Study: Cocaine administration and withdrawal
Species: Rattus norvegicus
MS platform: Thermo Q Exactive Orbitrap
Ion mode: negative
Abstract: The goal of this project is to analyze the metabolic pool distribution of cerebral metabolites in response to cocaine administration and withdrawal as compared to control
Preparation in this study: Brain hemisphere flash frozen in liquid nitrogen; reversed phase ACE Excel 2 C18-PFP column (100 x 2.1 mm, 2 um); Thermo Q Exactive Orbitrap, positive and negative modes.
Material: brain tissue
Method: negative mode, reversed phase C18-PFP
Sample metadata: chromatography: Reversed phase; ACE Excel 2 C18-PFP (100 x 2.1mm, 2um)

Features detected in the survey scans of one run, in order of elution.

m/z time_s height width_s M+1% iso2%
794.0 40 3.0e4 1 75 -
907.3 40 2.9e4 2 - -
946.4 40 2.9e4 2 - -
882.5 40 2.9e4 2 47 -
607.1 40 2.8e4 2 62 -
505.0 40 2.8e4 3 - -
959.6 40 2.8e4 2 65 -
628.0 40 2.8e4 2 - -
830.9 40 2.7e4 3 - -
579.8 40 2.7e4 3 - -
821.0 40 2.7e4 2 - -
229.0 40 2.7e4 2 - -
523.0 40 2.6e4 3 - -
813.9 40 2.6e4 3 - -
450.8 40 2.6e4 4 - -
595.0 40 2.6e4 3 - -
825.2 40 2.5e4 3 - -
451.8 40 2.5e4 3 - -
937.3 40 2.5e4 2 - -
758.7 40 2.4e4 3 - -
362.9 40 2.4e4 5 - -
749.9 40 2.3e4 3 - -
752.9 40 2.2e4 4 - -
891.7 40 2.2e4 4 - -
321.0 40 2.2e4 4 - -
576.0 40 2.2e4 4 - -
414.9 40 2.2e4 3 - -
761.9 40 2.2e4 2 - -
823.9 40 2.1e4 5 - -
868.9 40 2.1e4 4 - -
428.9 40 2.1e4 2 - -
670.7 40 2.1e4 4 - -
681.9 40 2.0e4 2 - -
548.8 40 2.0e4 4 - -
973.8 40 2.0e4 2 - -
587.9 40 2.0e4 5 - -
956.7 40 2.0e4 4 - -
316.9 40 2.0e4 2 - -
547.8 40 2.0e4 2 - -
863.8 40 2.0e4 2 - -
